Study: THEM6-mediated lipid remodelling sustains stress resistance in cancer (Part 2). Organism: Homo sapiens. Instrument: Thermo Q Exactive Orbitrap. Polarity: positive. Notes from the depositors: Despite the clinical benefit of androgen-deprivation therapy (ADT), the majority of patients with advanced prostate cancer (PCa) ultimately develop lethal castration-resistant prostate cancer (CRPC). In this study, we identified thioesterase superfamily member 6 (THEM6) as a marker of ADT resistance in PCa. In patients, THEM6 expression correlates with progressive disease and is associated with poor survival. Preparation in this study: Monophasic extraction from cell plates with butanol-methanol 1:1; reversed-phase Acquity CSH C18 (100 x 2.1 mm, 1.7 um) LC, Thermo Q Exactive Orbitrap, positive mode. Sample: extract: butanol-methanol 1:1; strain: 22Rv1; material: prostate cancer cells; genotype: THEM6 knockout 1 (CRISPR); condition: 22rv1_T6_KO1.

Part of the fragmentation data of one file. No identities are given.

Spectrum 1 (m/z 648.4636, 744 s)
```text
648.4620   100
264.2688   54
265.2724   42
266.2771   5
442.2945   4
201.9882   4
87.9182   4
132.9913   4
```

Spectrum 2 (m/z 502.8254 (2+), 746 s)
```text
386.8372   100
404.8478   77
284.8889   67
88.1121   28
368.8258   21
164.9297   20
266.8775   15
306.8704   13
364.8539   3
342.9152   2
```

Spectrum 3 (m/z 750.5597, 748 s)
```text
88.1122   100
492.5167   2
59.0494   2
507.4338   2
113.0218   2
351.1346   2
```

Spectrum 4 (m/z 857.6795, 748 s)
```text
857.6794   100
184.0729   9
301.1258   6
784.8113   5
305.7153   5
75.8919   4
```

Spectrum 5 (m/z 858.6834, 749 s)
```text
184.0733   100
858.6824   25
717.1586   3
752.4974   3
455.1590   2
```

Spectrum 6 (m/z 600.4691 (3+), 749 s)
```text
404.8479   100
415.2540   30
386.8370   26
133.0856   16
177.1117   9
284.8901   9
600.4715   5
1723.9709   4
744.0870   3
382.8693   3
```

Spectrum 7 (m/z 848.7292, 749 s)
```text
848.7266   100
463.0999   16
232.8823   16
236.2820   16
192.7998   15
85.1197   15
424.5045   15
444.2439   15
174.2198   15
```

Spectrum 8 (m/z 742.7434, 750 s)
```text
528.7795   100
546.7871   64
510.7662   52
448.8077   13
342.3479   10
55.0804   10
184.1295   9
112.0740   9
58.9558   8
```

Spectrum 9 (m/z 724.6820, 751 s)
```text
648.1415   100
594.9814   93
550.7618   92
108.1145   92
242.2504   88
595.0818   88
82.0818   75
```

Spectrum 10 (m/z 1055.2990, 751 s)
```text
355.0703   100
299.0620   84
239.0959   41
356.0668   35
221.0844   34
300.0612   29
359.0293   28
964.5944   27
896.9377   26
292.2725   26
```

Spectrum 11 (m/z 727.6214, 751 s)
```text
727.6207   100
584.4523   6
563.1776   5
540.4614   5
523.2094   5
```

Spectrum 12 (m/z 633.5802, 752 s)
```text
633.5787   100
522.1359   5
585.0875   5
478.2233   4
172.7882   4
81.0393   4
```

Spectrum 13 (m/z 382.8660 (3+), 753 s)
```text
284.8890   100
164.9301   67
266.8782   43
262.9068   20
142.9485   7
244.8973   6
364.8553   5
346.8455   5
382.8650   3
```

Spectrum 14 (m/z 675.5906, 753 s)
```text
675.5929   100
652.2116   5
407.1779   5
90.8719   4
54.0221   4
```

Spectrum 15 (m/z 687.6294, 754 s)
```text
687.6285   100
653.4613   22
59.0494   18
95.0856   17
231.1490   15
87.9157   13
79.0315   12
50.8965   12
```

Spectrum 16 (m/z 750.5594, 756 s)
```text
88.1121   100
```

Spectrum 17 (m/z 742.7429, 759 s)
```text
528.7756   100
546.7868   90
510.7646   53
242.7776   14
265.7608   11
66.9278   11
302.0316   11
136.1067   11
```

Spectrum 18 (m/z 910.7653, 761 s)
```text
887.1148   100
269.2900   89
781.6905   85
563.6087   83
102.9681   69
```

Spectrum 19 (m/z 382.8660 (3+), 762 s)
```text
284.8888   100
164.9300   68
266.8782   45
262.9063   18
142.9481   8
244.8957   7
364.8563   5
346.8443   4
382.8660   3
```

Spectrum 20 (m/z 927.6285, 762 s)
```text
184.0732   100
927.6257   74
185.0773   6
87.9189   3
372.2753   3
160.1414   3
86.0959   2
```

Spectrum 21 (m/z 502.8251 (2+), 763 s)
```text
386.8372   100
404.8478   70
284.8888   56
88.1122   27
164.9299   25
266.8780   20
368.8244   20
306.8693   14
91.3676   3
```

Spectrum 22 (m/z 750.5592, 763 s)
```text
88.1122   100
608.1990   3
607.0964   3
577.3976   3
466.7220   2
142.1522   2
546.6757   2
620.2338   2
547.5795   2
320.3588   2
```

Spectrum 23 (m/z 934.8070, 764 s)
```text
601.5175   100
603.5312   87
592.4497   22
727.6933   22
481.4514   21
130.0851   20
197.8203   20
149.1326   20
308.1197   20
81.9365   19
```

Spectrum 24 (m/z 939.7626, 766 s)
```text
809.6182   100
540.2332   68
744.2770   65
184.0733   62
360.2056   58
765.5154   55
232.7726   53
230.0130   48
73.9620   43
```

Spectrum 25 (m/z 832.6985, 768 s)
```text
166.0863   100
184.0734   72
206.1175   34
717.6814   23
579.7736   20
65.0552   16
206.2607   16
```

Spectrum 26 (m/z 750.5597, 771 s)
```text
88.1122   100
720.7423   3
258.1497   3
142.0236   3
60.0897   2
465.8229   2
236.1964   2
```

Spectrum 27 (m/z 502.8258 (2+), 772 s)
```text
386.8371   100
404.8480   67
88.1122   58
284.8882   56
368.8269   26
266.8766   21
164.9293   20
306.8701   14
91.3675   6
970.1274   4
```

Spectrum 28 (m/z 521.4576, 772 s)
```text
521.4547   100
95.0856   32
308.3199   29
81.0698   28
71.0853   27
57.0702   26
52.0000   19
68.0752   18
59.9505   18
57.0129   18
```

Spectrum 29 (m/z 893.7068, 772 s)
```text
893.7043   100
497.3082   14
143.9694   3
102.8509   3
357.2265   3
```

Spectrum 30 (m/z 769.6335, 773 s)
```text
769.6332   100
525.3743   16
667.5069   16
149.1043   13
320.8207   13
130.9187   12
351.7224   12
270.1620   12
60.0907   9
```

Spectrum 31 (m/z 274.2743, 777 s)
```text
274.2740   100
```

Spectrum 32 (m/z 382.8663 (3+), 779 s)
```text
284.8890   100
164.9301   69
266.8783   45
262.9067   16
142.9480   9
244.8957   7
364.8550   6
346.8451   4
382.8660   2
```

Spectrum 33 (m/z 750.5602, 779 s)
```text
88.1121   100
```

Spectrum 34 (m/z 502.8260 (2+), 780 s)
```text
386.8371   100
404.8480   79
284.8887   61
88.1122   30
164.9299   21
266.8789   20
368.8258   18
306.8712   14
453.5795   3
364.8526   2
```

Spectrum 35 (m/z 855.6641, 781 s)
```text
855.6602   100
733.3666   6
553.1019   6
216.9449   6
95.9108   5
126.1116   5
```

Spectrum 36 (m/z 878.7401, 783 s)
```text
557.0518   100
631.1307   100
174.9344   88
326.7878   85
342.9795   80
229.9498   76
```

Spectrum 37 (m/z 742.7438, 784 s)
```text
528.7772   100
546.7885   75
510.7645   14
426.8318   13
461.8906   11
248.8525   11
535.7907   11
420.1102   10
87.0217   9
87.0996   8
```

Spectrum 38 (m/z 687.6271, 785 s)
```text
687.6259   100
496.1588   5
59.0494   4
460.7419   4
192.0924   4
133.0860   4
289.9981   4
298.3543   3
89.0598   3
376.1359   3
```

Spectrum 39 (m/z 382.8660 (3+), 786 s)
```text
284.8889   100
164.9301   68
266.8782   44
262.9068   19
142.9483   8
244.8958   6
364.8566   6
346.8445   5
382.8651   3
```

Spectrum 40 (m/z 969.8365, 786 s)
```text
184.0732   100
164.9311   4
141.1581   3
575.2691   3
131.0097   3
```

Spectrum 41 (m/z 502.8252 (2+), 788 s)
```text
386.8374   100
404.8477   79
284.8887   60
88.1122   25
368.8268   22
164.9299   22
266.8777   15
306.8702   15
91.3750   6
382.8698   3
```

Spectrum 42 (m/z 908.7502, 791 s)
```text
530.5513   100
479.2126   95
569.6691   93
378.8629   89
269.7246   79
131.9775   76
251.9055   76
```

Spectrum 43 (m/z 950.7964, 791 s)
```text
88.1122   100
91.3665   8
942.7606   3
490.2043   3
161.3188   3
98.3095   3
```

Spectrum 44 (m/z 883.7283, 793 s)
```text
197.0809   100
198.0847   50
95.0854   17
62.9221   9
```

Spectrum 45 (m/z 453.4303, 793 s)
```text
453.4308   100
95.0857   9
97.1017   8
223.9118   7
279.2726   7
278.1300   7
403.9194   7
57.0703   7
384.0001   7
71.0857   6
```

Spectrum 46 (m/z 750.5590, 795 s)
```text
88.1122   100
451.4176   5
339.2884   4
715.6500   4
484.0568   3
366.1593   2
55.9258   2
97.9261   2
95.1044   2
```

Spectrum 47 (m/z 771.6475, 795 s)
```text
771.6425   100
59.0493   9
644.6993   8
543.4339   8
59.0385   8
400.9181   7
138.0965   7
```

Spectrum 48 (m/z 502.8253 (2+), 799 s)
```text
386.8368   100
404.8483   80
284.8888   56
88.1122   54
164.9296   28
266.8774   23
368.8250   21
306.8699   14
264.2701   3
947.7554   3
```

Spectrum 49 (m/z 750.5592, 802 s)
```text
88.1122   100
465.4340   2
706.6378   2
733.6878   2
```

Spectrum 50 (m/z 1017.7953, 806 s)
```text
1017.7913   100
255.3035   6
761.5511   6
93.0650   5
280.1855   5
```

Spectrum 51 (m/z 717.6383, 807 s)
```text
717.6348   100
310.0005   7
120.8720   7
652.9860   7
478.0520   6
145.8563   6
316.0788   6
106.0846   6
66.0337   5
```

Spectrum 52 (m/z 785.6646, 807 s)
```text
785.6618   100
59.0494   12
156.0032   9
184.0738   9
353.8204   9
138.9223   7
140.9027   7
55.8962   7
```

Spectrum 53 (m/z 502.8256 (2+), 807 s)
```text
386.8372   100
404.8479   73
284.8888   54
368.8270   24
88.1122   22
164.9302   21
266.8778   16
306.8714   9
382.8642   7
284.9189   3
```

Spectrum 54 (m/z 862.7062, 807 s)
```text
88.1122   100
196.0969   78
862.6982   20
60.0705   8
```

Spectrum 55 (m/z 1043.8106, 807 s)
```text
1043.8116   100
805.9819   7
184.0730   7
590.4889   7
280.1887   7
770.4897   6
156.8899   6
676.5988   6
351.9549   6
403.6562   6
```

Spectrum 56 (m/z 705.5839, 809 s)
```text
705.5825   100
91.3759   3
59.0496   1
121.5354   1
306.4807   1
119.2047   1
138.4375   1
```

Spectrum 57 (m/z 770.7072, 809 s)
```text
88.1122   100
197.8179   2
160.0153   2
```

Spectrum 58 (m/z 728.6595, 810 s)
```text
91.3667   100
223.1151   18
242.8496   18
157.5231   17
76.2094   17
58.6539   16
59.9192   15
60.5411   14
```

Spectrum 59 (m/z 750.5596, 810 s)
```text
88.1122   100
341.3423   2
101.9949   2
```

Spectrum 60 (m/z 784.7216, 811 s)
```text
102.1279   100
85.1017   4
265.9575   3
102.0913   2
250.0101   2
272.1363   2
199.8823   2
```

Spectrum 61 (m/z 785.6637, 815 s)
```text
785.6641   100
102.1276   19
184.0729   12
282.8412   9
117.0909   9
602.8842   8
435.4934   8
187.0396   8
278.0670   8
77.8741   8
```

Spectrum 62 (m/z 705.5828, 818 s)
```text
705.5833   100
111.0419   7
234.7725   7
314.1257   7
439.3576   7
550.6635   7
401.3504   6
106.1153   6
274.0870   6
124.0046   6
```

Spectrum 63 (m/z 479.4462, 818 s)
```text
479.4475   100
88.1122   24
85.1012   23
236.0509   16
335.3046   12
180.9160   11
69.0699   11
76.9865   11
57.0704   11
```

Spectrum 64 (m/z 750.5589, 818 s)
```text
88.1122   100
464.8380   3
544.3694   2
```

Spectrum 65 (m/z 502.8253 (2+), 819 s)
```text
386.8370   100
404.8468   74
88.1121   61
284.8888   53
164.9297   26
368.8254   22
266.8793   17
306.8708   14
91.3746   6
748.9080   5
```

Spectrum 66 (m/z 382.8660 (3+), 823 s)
```text
284.8889   100
164.9300   64
266.8782   45
262.9069   18
142.9482   8
244.8966   6
364.8547   5
346.8452   4
91.3673   3
382.8655   2
```

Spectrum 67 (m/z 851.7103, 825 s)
```text
851.7113   100
597.4839   14
74.0966   11
569.4508   4
712.2218   4
649.3459   4
500.5562   3
303.2842   3
483.8786   3
337.8457   3
```

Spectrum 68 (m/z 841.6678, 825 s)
```text
841.6754   100
813.4901   89
543.4988   79
820.1377   78
585.8019   76
795.0633   72
830.2563   69
112.0187   58
59.0169   48
```

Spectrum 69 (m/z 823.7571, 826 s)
```text
550.4933   100
524.4669   76
543.6847   60
71.9251   55
98.9848   50
59.0494   47
65.9027   43
```

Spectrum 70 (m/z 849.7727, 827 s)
```text
529.3130   100
248.1572   95
163.1062   81
80.0742   78
171.9154   75
119.9798   73
87.9232   71
59.9712   63
```

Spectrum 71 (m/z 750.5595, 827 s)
```text
88.1122   100
451.4458   2
111.9389   2
```

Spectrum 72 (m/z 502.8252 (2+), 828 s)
```text
386.8371   100
404.8476   73
284.8890   69
88.1122   25
368.8268   24
164.9302   24
266.8777   18
306.8703   10
382.8655   2
958.5938   2
```

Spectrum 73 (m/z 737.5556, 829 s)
```text
737.5558   100
139.9358   4
534.6485   4
287.0161   4
356.7036   4
404.2572   4
104.8909   4
59.0496   3
```

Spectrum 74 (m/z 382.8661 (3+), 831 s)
```text
284.8889   100
164.9301   62
266.8783   41
262.9070   17
142.9480   7
244.8963   6
364.8559   5
346.8440   4
382.8667   2
```

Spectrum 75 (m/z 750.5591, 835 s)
```text
88.1122   100
562.9515   3
115.1545   2
453.6073   2
```

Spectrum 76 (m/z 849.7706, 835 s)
```text
59.0607   100
788.7307   19
775.1722   19
261.2340   18
59.0633   14
```

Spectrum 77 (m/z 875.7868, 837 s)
```text
272.2602   100
418.2517   100
353.7583   98
268.7526   92
445.2354   91
255.8656   89
606.7450   87
237.0476   81
66.0389   80
119.9788   80
```

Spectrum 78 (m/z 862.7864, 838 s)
```text
414.6905   100
106.1407   98
202.1608   93
94.9228   88
108.0910   87
76.0207   87
```

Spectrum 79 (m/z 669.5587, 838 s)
```text
669.5554   100
301.2133   46
91.3742   17
172.2544   12
251.4512   10
110.6043   10
69.8832   9
57.7050   9
78.5769   9
74.7696   9
```

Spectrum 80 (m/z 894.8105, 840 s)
```text
577.5219   100
543.2014   12
313.2734   11
834.5338   10
354.7057   9
450.1537   9
333.2516   8
```

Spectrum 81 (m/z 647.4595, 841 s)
```text
647.4584   100
441.2950   9
353.8171   3
200.0237   2
99.0845   2
113.0149   2
92.0152   2
67.0146   2
```

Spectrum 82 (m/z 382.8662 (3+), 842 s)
```text
284.8890   100
164.9301   64
266.8783   42
262.9070   18
244.8970   7
142.9481   7
364.8539   4
346.8458   3
382.8656   2
```

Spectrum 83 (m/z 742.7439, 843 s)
```text
528.7762   100
546.7859   93
510.7647   79
408.8217   20
426.8276   15
733.7776   14
219.8940   13
59.0493   11
```

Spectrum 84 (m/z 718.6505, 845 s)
```text
230.1387   100
237.9229   90
135.1542   88
288.7943   87
```

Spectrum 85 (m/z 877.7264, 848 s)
```text
877.7256   100
572.9623   8
156.0233   8
147.9007   7
```

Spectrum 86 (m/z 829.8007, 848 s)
```text
570.5472   100
523.4724   39
225.2209   7
272.2959   5
95.0856   4
109.1012   3
71.0858   3
81.0700   2
85.1012   2
```

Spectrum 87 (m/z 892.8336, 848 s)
```text
88.1121   100
540.9197   3
66.8481   2
493.6190   2
```

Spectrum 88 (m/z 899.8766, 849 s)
```text
88.1122   100
578.5170   2
```

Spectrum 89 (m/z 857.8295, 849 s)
```text
161.9874   100
259.0725   100
402.9340   98
175.1086   96
68.0320   85
140.0613   84
```

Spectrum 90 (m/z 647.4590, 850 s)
```text
647.4579   100
456.3581   3
151.0283   3
207.1409   3
123.0357   3
121.9746   3
65.0256   2
```

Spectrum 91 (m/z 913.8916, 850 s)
```text
102.1278   100
816.2263   4
85.1012   4
495.3827   4
287.3164   4
382.0735   4
491.2126   4
491.5669   3
614.8316   3
76.9647   3
```

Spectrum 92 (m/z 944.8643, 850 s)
```text
88.1122   100
546.8856   3
114.0660   3
87.9283   3
360.7099   2
161.9045   2
75.0229   2
```

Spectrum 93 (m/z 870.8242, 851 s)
```text
142.3633   100
300.6319   99
219.1184   87
79.4784   84
149.4530   82
62.2648   77
```

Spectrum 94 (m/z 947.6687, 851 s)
```text
142.9482   100
827.7165   33
88.1121   7
707.9468   4
327.2475   3
312.9158   3
94.9307   3
135.9159   3
69.0667   3
```

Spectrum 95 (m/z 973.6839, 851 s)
```text
142.9481   100
853.7176   29
513.2470   4
312.1469   4
87.0287   4
187.2233   4
128.8688   4
136.8801   4
270.0313   4
```

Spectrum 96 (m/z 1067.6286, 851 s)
```text
164.9300   100
262.9067   95
244.8962   46
827.7048   16
710.9133   10
184.0729   10
492.6002   8
649.4742   8
124.0879   8
393.3081   7
```

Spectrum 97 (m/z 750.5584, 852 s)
```text
88.1121   100
732.7533   7
370.3088   3
630.9274   2
275.1310   2
265.0189   2
```

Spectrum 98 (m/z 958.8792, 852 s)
```text
102.1278   100
184.0735   45
524.6735   6
336.0375   6
83.8784   5
206.1186   5
```

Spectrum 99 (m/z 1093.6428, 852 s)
```text
164.9304   100
262.9067   77
244.8965   43
853.7175   16
948.2549   12
243.2775   11
318.0704   10
324.1877   10
```

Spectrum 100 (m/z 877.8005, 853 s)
```text
577.5083   100
576.5060   62
578.5121   60
604.5362   44
605.5395   16
606.5431   15
580.5182   13
676.6293   13
766.2065   13
547.0895   12
```

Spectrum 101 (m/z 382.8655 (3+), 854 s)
```text
284.8888   100
164.9300   66
266.8781   45
262.9064   16
142.9481   9
244.8963   6
364.8551   5
346.8451   4
382.8659   3
```

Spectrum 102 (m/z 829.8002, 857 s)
```text
570.5496   100
523.4731   25
750.5677   16
59.0493   16
442.0922   15
688.8827   14
425.7527   14
295.1830   13
82.9964   12
```

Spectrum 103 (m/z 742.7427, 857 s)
```text
528.7797   100
546.7892   69
510.7660   36
426.8298   12
681.3340   9
378.1840   8
175.0885   7
75.0667   7
```

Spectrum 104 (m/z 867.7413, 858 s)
```text
867.7392   100
585.4850   7
88.1123   5
597.4881   4
541.5600   4
378.8269   4
541.6559   4
174.8161   3
464.6996   3
```

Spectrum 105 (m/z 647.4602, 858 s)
```text
647.4586   100
441.2910   12
91.3746   4
254.8880   3
51.3776   2
51.3340   2
```

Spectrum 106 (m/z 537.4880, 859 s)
```text
537.4828   100
95.0857   24
109.1013   21
69.0703   17
57.0701   17
239.2377   16
81.0698   16
399.8317   15
57.0590   11
```

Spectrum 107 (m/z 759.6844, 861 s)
```text
759.6851   100
59.0494   9
641.0096   7
281.8964   6
555.8219   6
474.9457   6
227.2000   6
99.0430   5
251.2406   5
83.1041   5
```

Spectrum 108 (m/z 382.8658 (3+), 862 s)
```text
284.8890   100
164.9302   69
266.8783   45
262.9069   18
142.9484   9
364.8543   6
244.8966   5
346.8437   3
382.8654   3
```

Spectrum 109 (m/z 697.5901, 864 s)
```text
697.5900   100
329.2443   49
521.1683   11
310.3536   10
133.0850   9
86.0318   7
64.0559   7
```

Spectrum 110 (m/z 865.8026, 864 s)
```text
809.2475   100
466.8749   93
322.3364   92
412.8075   91
```

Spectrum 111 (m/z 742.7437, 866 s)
```text
528.7771   100
546.7863   49
510.7692   45
448.8128   8
233.8221   6
```

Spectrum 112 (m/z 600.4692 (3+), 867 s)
```text
404.8477   100
415.2541   33
386.8367   23
133.0858   23
284.8892   12
177.1120   10
600.4664   8
502.8224   3
620.9946   3
393.4615   3
```

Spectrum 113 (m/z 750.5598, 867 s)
```text
88.1121   100
220.7522   2
```

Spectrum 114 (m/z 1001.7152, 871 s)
```text
142.9482   100
881.7596   58
124.9374   6
599.4976   5
492.6523   4
202.8524   4
677.0640   4
```

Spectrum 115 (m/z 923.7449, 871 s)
```text
88.1121   100
923.7462   16
89.1156   13
583.8740   11
803.1055   9
```

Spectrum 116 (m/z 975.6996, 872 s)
```text
142.9481   100
855.7417   27
88.1121   10
376.3730   2
553.0010   2
124.9385   2
758.3806   2
```

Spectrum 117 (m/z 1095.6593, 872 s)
```text
164.9299   100
262.9072   75
244.8964   35
855.7354   15
560.1744   5
513.1086   5
142.9479   4
647.5882   4
473.0672   4
361.2247   4
```

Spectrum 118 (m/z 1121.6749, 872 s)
```text
164.9302   100
262.9066   79
881.7615   27
244.8966   27
142.9476   6
518.2649   5
212.7519   4
509.8174   4
128.0767   4
107.1215   4
```
